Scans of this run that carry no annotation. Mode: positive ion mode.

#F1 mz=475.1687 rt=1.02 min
136.060:100 137.064:8 181.067:2 211.056:18 213.121:3 270.073:8 287.099:79 288.104:13 298.097:23 299.101:3 325.068:3

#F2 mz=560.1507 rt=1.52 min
105.033:12 118.063:13 287.100:24 293.114:25 294.114:7 295.102:65 296.107:9 311.124:43 312.127:17 329.134:70 330.135:24 331.137:16 339.091:67 340.093:7 355.104:7 381.095:14 383.081:100 384.081:14

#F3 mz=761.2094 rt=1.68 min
232.985:9 270.074:3 287.098:100 288.102:12 289.106:2 309.081:16 310.082:3

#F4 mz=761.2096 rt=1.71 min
232.983:11 233.991:3 270.070:3 287.100:100 288.103:13 309.082:13

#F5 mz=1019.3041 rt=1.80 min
277.082:7 287.098:33 303.072:7 321.078:5 339.082:6 344.125:6 479.201:4 491.081:13 492.086:5 509.090:11 510.089:4 523.187:13 524.193:4 567.175:100 568.180:28 569.185:5 755.197:13

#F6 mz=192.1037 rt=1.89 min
61.010:6 69.069:18 73.064:20 82.050:6 83.058:10 91.053:9 109.037:5 110.069:34 123.040:20 138.064:100

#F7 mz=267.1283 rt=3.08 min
84.043:7 84.078:5 95.084:11 103.051:4 120.056:3 123.079:5 130.047:13 131.048:22 132.051:4 134.095:100 135.098:14 148.049:10 161.105:18 162.090:25 163.075:26 191.070:27 192.072:5 197.127:6

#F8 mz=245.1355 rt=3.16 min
83.051:3 105.066:4 115.053:31 119.084:3 120.082:4 121.099:6 130.063:23 131.085:4 142.063:21 154.073:6 170.059:100 171.060:13 188.072:3 191.105:3

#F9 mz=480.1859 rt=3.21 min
102.089:4 131.047:9 137.059:6 141.017:5 160.052:3 175.071:7 197.079:4 203.069:100 204.073:14 239.125:3 267.130:3 275.072:4 281.146:5 301.133:3 303.086:4 304.152:51 305.158:12 306.166:3

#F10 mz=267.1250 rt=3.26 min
103.053:35 105.033:6 105.071:8 119.082:6 131.047:100 132.054:22 133.065:8 134.094:60 135.096:6 148.050:19 160.047:13 161.104:12 162.092:10 163.074:74 164.076:12 176.043:8 191.069:92 192.073:19

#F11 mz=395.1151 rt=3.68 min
107.045:6 109.059:5 109.099:5 123.042:100 123.115:6 124.045:7 133.096:5 137.058:12 141.124:14 147.079:8 149.059:6 169.123:15 187.110:6 203.002:5 393.230:5

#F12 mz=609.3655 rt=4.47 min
83.084:3 138.058:2 166.085:3 180.100:11 194.119:3 204.084:4 303.168:3 319.112:3 353.193:13 359.194:62 360.199:12 361.207:3 484.280:100 485.282:37 486.281:6 486.323:2 607.306:2 609.366:76

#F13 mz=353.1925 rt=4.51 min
93.069:9 115.035:3 144.098:6 153.126:17 154.131:3 180.101:4 261.143:15 262.151:6 299.155:3 353.193:100

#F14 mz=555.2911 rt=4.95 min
61.039:13 121.100:10 133.100:5 147.114:6 159.116:5 191.141:4 193.120:4 237.070:4 255.209:58 256.214:13 273.221:71 274.224:17 283.206:5 301.215:28 302.219:7 319.226:100 320.231:19 343.262:9

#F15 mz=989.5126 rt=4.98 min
135.117:2 255.208:6 256.217:2 273.220:17 274.219:3 301.213:16 319.226:100 320.229:20 321.235:4 337.234:3 472.304:2 494.283:11 495.290:4 539.225:4 540.217:2

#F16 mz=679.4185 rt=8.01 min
123.041:1 163.111:1 267.121:1 268.124:1 269.128:1 323.190:1 324.189:2 379.251:1 529.305:1 677.404:3 679.420:100

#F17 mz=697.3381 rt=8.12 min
137.057:4 147.117:4 177.088:4 221.111:3 337.023:13 393.085:18 394.085:4 469.117:6 525.180:26 526.180:10 581.244:100 582.243:33 583.247:6 637.305:90 638.309:28 639.316:11 659.290:31 660.294:12

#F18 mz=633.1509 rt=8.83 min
73.047:1 223.064:1 224.064:1 225.059:1 227.029:1 285.012:2 286.009:1 287.009:1 299.064:2 300.063:1 301.057:2 355.071:2 356.070:2 357.074:2 358.074:1 371.104:1 630.474:1 633.148:100

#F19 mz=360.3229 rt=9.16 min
249.106:69 360.319:100

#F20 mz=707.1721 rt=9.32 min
121.061:3 123.040:6 181.083:4 209.079:3 224.059:2 255.121:3 330.166:3 355.069:3 361.022:2 371.095:3 707.172:100

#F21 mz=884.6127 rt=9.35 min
137.057:1 197.074:1 237.108:1 439.234:1 884.609:100

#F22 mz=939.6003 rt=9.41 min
219.172:2 415.173:2 416.179:3 417.177:1 471.231:1 472.244:1 527.303:2 528.303:3 529.301:1 581.239:1 582.244:1 583.247:1 583.364:1 638.301:2 694.367:1 751.426:1 937.583:2 939.599:100

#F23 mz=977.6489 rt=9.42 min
415.174:84 416.179:16 471.237:94 472.241:24 527.300:100 528.304:36 563.229:21 581.239:47 582.240:15 583.364:13 619.291:25 637.301:38 638.302:16 675.352:24 693.364:33 731.416:25 749.427:15 750.432:12

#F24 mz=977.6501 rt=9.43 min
415.175:96 416.180:23 471.237:70 472.240:22 527.300:100 528.306:36 563.227:27 581.240:54 582.240:13 583.362:14 619.293:17 637.299:31 638.309:14 675.356:26 693.363:27 731.414:17 732.422:12 749.427:19

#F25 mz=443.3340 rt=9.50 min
97.064:6 121.063:8 123.040:18 123.079:6 209.075:11 225.067:5 237.110:8 441.295:9 443.333:100

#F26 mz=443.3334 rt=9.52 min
121.060:6 123.040:7 123.079:8 137.056:9 153.045:6 165.089:7 181.081:11 197.076:7 237.111:8 443.335:100

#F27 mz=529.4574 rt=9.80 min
123.040:6 133.087:8 137.055:7 177.088:5 179.066:4 181.080:10 193.084:5 195.098:4 209.076:11 237.107:4 255.121:6 295.150:6 325.153:5 339.188:5 527.397:4 527.442:12 529.458:100

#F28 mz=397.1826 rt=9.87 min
121.060:42 165.089:30 181.082:36 193.079:34 209.075:100 210.083:32 219.097:34 323.146:32 338.337:40 365.152:38 395.206:54 397.178:66

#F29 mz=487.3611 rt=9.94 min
121.057:5 123.039:9 181.077:11 197.078:9 209.079:14 237.107:7 255.118:6 487.363:100

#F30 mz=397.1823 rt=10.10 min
121.062:60 123.043:37 181.084:83 193.080:52 197.075:34 207.097:38 209.077:100 233.111:48 251.123:73 265.097:37 267.121:45 395.169:48 397.182:48

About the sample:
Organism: Homo sapiens
Acquired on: maXis
Treatment: storage in freezer for 3 months
Material: urine
Dataset: Urine Storage Study 5.16.22
Repository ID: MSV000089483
